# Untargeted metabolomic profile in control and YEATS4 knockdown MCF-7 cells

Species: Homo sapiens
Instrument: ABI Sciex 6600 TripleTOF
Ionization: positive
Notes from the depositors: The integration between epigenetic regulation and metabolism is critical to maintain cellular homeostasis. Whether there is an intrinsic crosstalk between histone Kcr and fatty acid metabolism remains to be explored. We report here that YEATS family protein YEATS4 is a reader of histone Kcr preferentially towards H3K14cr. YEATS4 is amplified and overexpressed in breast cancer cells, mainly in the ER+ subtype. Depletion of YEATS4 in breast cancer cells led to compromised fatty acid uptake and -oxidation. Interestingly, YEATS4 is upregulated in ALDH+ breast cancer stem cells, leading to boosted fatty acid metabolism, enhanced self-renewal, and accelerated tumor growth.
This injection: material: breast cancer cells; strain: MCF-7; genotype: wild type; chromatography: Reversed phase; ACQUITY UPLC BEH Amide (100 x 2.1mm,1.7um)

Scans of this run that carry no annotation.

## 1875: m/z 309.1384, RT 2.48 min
55.0563, 4 | 58.0662, 7 | 59.0643, 7 | 80.9467, 7 | 91.0573, 11 | 95.0755, 7 | 98.9945, 4 | 100.0418, 15 | 102.0393, 4 | 103.0540, 4 | 104.0580, 7 | 115.0184, 4 | 119.0395, 4 | 120.0860, 27 | 126.0601, 4 | 128.0561, 54 | 132.0806, 4 | 136.0673, 100 | 137.0461, 4 | 138.0631, 4 | 139.0921, 4 | 146.0709, 11 | 156.1183, 4 | 174.0662, 47 | 177.1072, 7 | 198.0702, 7 | 263.1350, 7 | 309.1359, 7

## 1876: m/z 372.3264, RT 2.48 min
60.0828, 6 | 85.0304, 100 | 136.0640, 2 | 144.1056, 2 | 211.2127, 2 | 313.2463, 6 | 372.3264, 15

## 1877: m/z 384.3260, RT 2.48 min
42.9633, 3 | 50.8980, 3 | 60.0872, 3 | 71.0869, 3 | 72.9822, 7 | 85.0291, 100 | 87.0457, 3 | 97.1061, 3 | 112.9299, 3 | 129.0567, 3 | 136.0673, 7 | 139.0871, 3 | 144.1106, 3 | 162.9377, 3 | 166.0759, 3 | 177.0305, 3 | 211.2066, 7 | 226.8300, 3 | 241.2374, 7 | 272.1265, 3 | 287.1042, 3 | 293.1893, 3 | 302.2485, 3 | 313.2538, 10 | 319.7442, 3 | 325.2486, 10 | 372.3264, 34 | 384.3291, 10

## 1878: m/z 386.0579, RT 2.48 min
60.0807, 8 | 83.0874, 3 | 85.0304, 100 | 136.0657, 69 | 144.1089, 4 | 225.2306, 5 | 327.2641, 9

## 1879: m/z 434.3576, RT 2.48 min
60.0807, 9 | 71.0750, 2 | 85.0291, 2 | 86.0990, 27 | 98.9903, 1 | 104.1110, 1 | 125.0035, 20 | 136.0673, 2 | 166.0650, 1 | 184.0778, 30 | 386.3485, 2 | 434.3549, 100

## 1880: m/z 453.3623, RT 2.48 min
56.0483, 3 | 60.0818, 3 | 69.0739, 3 | 71.0727, 3 | 85.0317, 3 | 86.0977, 10 | 111.1123, 3 | 114.1023, 3 | 125.0067, 10 | 136.0657, 13 | 137.1646, 3 | 166.0560, 3 | 177.1484, 3 | 184.0835, 8 | 185.7940, 3 | 187.9495, 3 | 208.9639, 3 | 209.1650, 3 | 219.7802, 3 | 228.1591, 3 | 233.1127, 3 | 246.0326, 3 | 274.2426, 3 | 322.2597, 5 | 340.2732, 5 | 434.3549, 100 | 435.3455, 19 | 453.3564, 27

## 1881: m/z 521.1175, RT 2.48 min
136.0657, 100

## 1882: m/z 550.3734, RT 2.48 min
113.0659, 5 | 136.0624, 81 | 139.8190, 5 | 163.8071, 5 | 170.0989, 5 | 180.0727, 5 | 184.0778, 100 | 203.0598, 5 | 221.0822, 5 | 239.2073, 5 | 242.7831, 5 | 243.2015, 5 | 281.0593, 5 | 286.2309, 5 | 295.1152, 5 | 323.2696, 5 | 334.8894, 5 | 368.8608, 5 | 369.1442, 10 | 377.2482, 5 | 378.8850, 5 | 409.3149, 5 | 419.3412, 5 | 458.3102, 5 | 472.1904, 5 | 494.7874, 5 | 499.1265, 5 | 502.1767, 5

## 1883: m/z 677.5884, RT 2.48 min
86.1003, 4 | 104.1096, 2 | 184.0797, 100 | 272.0152, 2 | 435.3601, 2

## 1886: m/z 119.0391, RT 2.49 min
40.0198, 14 | 42.0361, 27 | 43.0167, 14 | 44.0180, 12 | 44.9562, 12 | 46.9385, 12 | 50.9803, 12 | 53.0161, 14 | 55.0522, 14 | 56.0525, 14 | 56.9059, 14 | 58.0652, 27 | 58.8938, 12 | 59.0557, 14 | 60.0469, 27 | 60.8873, 12 | 62.9140, 14 | 65.0147, 100 | 67.0301, 27 | 67.9653, 12 | 70.0492, 12 | 71.0810, 12 | 73.0579, 12 | 76.9080, 12 | 77.0177, 14 | 92.0268, 69 | 93.9048, 14 | 119.0396, 55

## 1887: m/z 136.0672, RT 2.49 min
65.0147, 3 | 67.0312, 5 | 92.0268, 15 | 94.0424, 6 | 109.0539, 3 | 119.0396, 100 | 136.0657, 32

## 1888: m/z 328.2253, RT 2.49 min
55.0292, 2 | 65.0158, 3 | 67.0289, 5 | 92.0254, 19 | 94.0424, 7 | 109.0524, 3 | 119.0381, 100 | 136.0657, 33 | 254.1490, 2

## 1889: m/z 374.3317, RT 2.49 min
56.9706, 20 | 60.0807, 40 | 85.0317, 100 | 86.0404, 20 | 87.0379, 60 | 96.9221, 20 | 98.9862, 40 | 106.9275, 20 | 116.9543, 20 | 134.1349, 20 | 136.0624, 40 | 145.1095, 20 | 146.0693, 20 | 157.0910, 20 | 198.0841, 20 | 218.0917, 20 | 236.9954, 20 | 253.1664, 20 | 254.1534, 20 | 270.1041, 20 | 271.1052, 20 | 271.9388, 20 | 274.0891, 20 | 293.1582, 20 | 297.7673, 20 | 301.1502, 20 | 302.0898, 20 | 315.2569, 40

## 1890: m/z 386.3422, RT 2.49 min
60.0818, 14 | 71.0881, 3 | 85.0304, 100 | 95.0879, 3 | 136.0641, 38 | 144.1056, 7 | 225.2285, 4 | 327.2617, 7 | 386.3431, 29

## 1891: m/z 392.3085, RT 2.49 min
44.0515, 100 | 60.0796, 4 | 71.0857, 4 | 85.0317, 16 | 95.0948, 4 | 107.0874, 4 | 135.1133, 4 | 136.0690, 20 | 142.0296, 4 | 149.0259, 12 | 150.0312, 8 | 167.0427, 8 | 189.1731, 8 | 212.0244, 4 | 236.9890, 4 | 250.7460, 4 | 252.1723, 4 | 277.0637, 4 | 284.1828, 4 | 293.1798, 4 | 325.8395, 4 | 327.2668, 8 | 328.2565, 4 | 334.2161, 4 | 348.0688, 4 | 374.0641, 4 | 386.1332, 4 | 386.3542, 16

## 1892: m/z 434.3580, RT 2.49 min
55.0553, 1 | 60.0796, 5 | 69.0693, 1 | 71.0751, 1 | 83.0849, 1 | 86.0990, 20 | 97.1020, 1 | 125.0020, 20 | 136.0657, 1 | 166.0705, 1 | 184.0778, 23 | 434.3580, 100

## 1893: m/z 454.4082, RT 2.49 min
60.0807, 11 | 81.0732, 3 | 85.0304, 70 | 86.0977, 3 | 97.1006, 3 | 125.0020, 7 | 137.0643, 3 | 139.1170, 3 | 144.1090, 5 | 184.0816, 7 | 227.1329, 3 | 241.1545, 3 | 255.1739, 4 | 269.1972, 3 | 275.2770, 3 | 283.2028, 4 | 293.2929, 4 | 297.2219, 4 | 311.2324, 4 | 339.2552, 3 | 353.2743, 3 | 395.3282, 8 | 434.3609, 43 | 436.3608, 4 | 454.4075, 100

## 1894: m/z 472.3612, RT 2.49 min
60.0840, 7 | 67.0566, 7 | 79.0562, 7 | 85.0292, 29 | 86.1003, 3 | 95.0865, 7 | 105.0755, 7 | 107.0889, 13 | 114.0499, 3 | 115.1315, 3 | 117.0668, 3 | 119.0887, 10 | 121.1047, 3 | 129.0744, 3 | 131.0892, 7 | 133.1082, 7 | 135.1280, 3 | 136.0641, 13 | 137.1317, 3 | 145.0875, 3 | 147.1157, 3 | 157.0522, 3 | 161.1416, 7 | 182.0888, 7 | 395.3338, 7 | 413.2967, 7 | 454.4015, 56 | 472.3616, 100

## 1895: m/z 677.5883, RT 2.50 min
184.0778, 100 | 185.0841, 4 | 472.3616, 6 | 677.5923, 16

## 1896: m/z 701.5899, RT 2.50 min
184.0797, 100 | 701.5835, 15

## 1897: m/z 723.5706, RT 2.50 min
86.0977, 7 | 109.8935, 2 | 125.0004, 2 | 172.8336, 2 | 184.0797, 34 | 284.7659, 2 | 455.0428, 2 | 463.3426, 2 | 495.6852, 2 | 497.3637, 2 | 499.2586, 2 | 516.1232, 2 | 540.4906, 7 | 548.2322, 2 | 568.8873, 4 | 621.3430, 2 | 634.0077, 2 | 656.8862, 2 | 663.6391, 2 | 664.4974, 33 | 683.5795, 2 | 690.1799, 2 | 699.7941, 2 | 701.4457, 2 | 701.5909, 21 | 720.7795, 2 | 721.3494, 2 | 723.5743, 100

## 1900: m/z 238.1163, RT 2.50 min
65.0407, 2 | 93.0746, 4 | 103.0569, 5 | 107.0613, 4 | 120.0845, 100 | 123.0955, 2 | 125.0806, 2 | 126.0664, 4 | 136.0624, 4 | 149.0602, 2 | 161.8525, 2 | 192.1070, 2

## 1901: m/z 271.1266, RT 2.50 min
119.0381, 4 | 120.0845, 10 | 136.0641, 100 | 240.2475, 2

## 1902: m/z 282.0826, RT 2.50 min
57.0544, 7 | 70.0727, 7 | 72.9450, 7 | 80.9492, 14 | 81.0719, 7 | 98.9820, 7 | 111.0427, 7 | 119.0365, 14 | 124.0641, 7 | 131.0731, 7 | 136.0657, 100 | 137.0412, 14 | 149.0259, 7 | 150.0347, 7 | 151.0262, 7 | 152.0278, 7 | 164.9568, 7 | 167.1281, 7 | 178.8885, 7 | 193.8857, 7 | 196.7769, 7 | 209.0391, 7 | 210.0685, 7 | 211.1433, 7 | 220.0428, 7 | 226.1469, 7 | 246.2532, 7 | 282.0805, 14

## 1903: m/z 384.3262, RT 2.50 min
59.0503, 4 | 60.0818, 9 | 67.0566, 4 | 71.0893, 9 | 80.9505, 4 | 83.0823, 4 | 85.0292, 100 | 87.0523, 4 | 97.1006, 4 | 97.9139, 4 | 117.0941, 4 | 136.0739, 4 | 178.8378, 4 | 192.0272, 4 | 202.8156, 4 | 223.2104, 4 | 235.8113, 4 | 239.2943, 4 | 241.2244, 9 | 244.1493, 4 | 245.1781, 4 | 246.2598, 4 | 247.7573, 4 | 247.8657, 4 | 248.7249, 4 | 264.1071, 4 | 325.2462, 17 | 384.3210, 25

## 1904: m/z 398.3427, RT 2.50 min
60.0818, 10 | 85.0304, 100 | 144.1039, 3 | 219.2202, 2 | 237.2313, 2 | 339.2708, 5 | 398.3462, 41

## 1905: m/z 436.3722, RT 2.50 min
60.0818, 8 | 71.0762, 2 | 85.0317, 8 | 86.0990, 19 | 125.0036, 31 | 126.0080, 1 | 136.0575, 1 | 166.0687, 2 | 184.0797, 20 | 219.2160, 1 | 237.2227, 1 | 269.1879, 1 | 283.2028, 1 | 339.2656, 2 | 398.3462, 12 | 436.3725, 100

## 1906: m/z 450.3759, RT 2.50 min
42.0361, 5 | 60.0861, 9 | 62.9318, 5 | 63.9246, 5 | 65.0079, 5 | 67.0589, 5 | 69.0693, 14 | 81.0707, 9 | 85.0330, 14 | 86.1003, 14 | 95.0907, 9 | 123.1142, 5 | 125.0036, 19 | 136.0575, 5 | 137.1416, 5 | 184.0797, 14 | 263.8628, 5 | 271.2463, 5 | 289.7034, 5 | 293.1726, 5 | 302.1289, 5 | 323.0676, 5 | 356.1727, 5 | 361.7269, 5 | 362.8637, 5 | 375.2611, 5 | 436.3696, 99 | 450.3811, 100

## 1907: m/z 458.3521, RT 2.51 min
80.9176, 7 | 86.1029, 20 | 113.9958, 7 | 136.0657, 13 | 137.0511, 7 | 174.0570, 7 | 184.0797, 13 | 239.1074, 7 | 246.7651, 7 | 264.0181, 7 | 267.2155, 6 | 267.9167, 6 | 268.2756, 6 | 280.2613, 6 | 282.0829, 7 | 282.7749, 6 | 305.7625, 7 | 318.2258, 6 | 345.0992, 13 | 373.1867, 7 | 393.8514, 7 | 398.2733, 7 | 399.2751, 100 | 420.3925, 7 | 426.5235, 7 | 440.1797, 7 | 450.3900, 27 | 458.3495, 69

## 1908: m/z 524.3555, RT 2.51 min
46.9376, 3 | 86.0977, 6 | 100.8659, 3 | 123.0908, 3 | 138.0747, 3 | 159.8757, 3 | 184.0797, 100 | 214.9959, 3 | 254.9876, 3 | 282.0782, 3 | 290.3161, 3 | 307.0786, 3 | 315.1396, 3 | 321.8613, 3 | 331.1171, 3 | 341.2695, 3 | 343.8759, 3 | 385.3796, 2 | 388.4647, 3 | 389.3766, 3 | 394.0690, 3 | 399.2948, 6 | 437.1097, 6 | 458.3555, 6 | 466.1815, 3 | 480.2841, 3 | 513.7187, 3 | 524.3517, 9
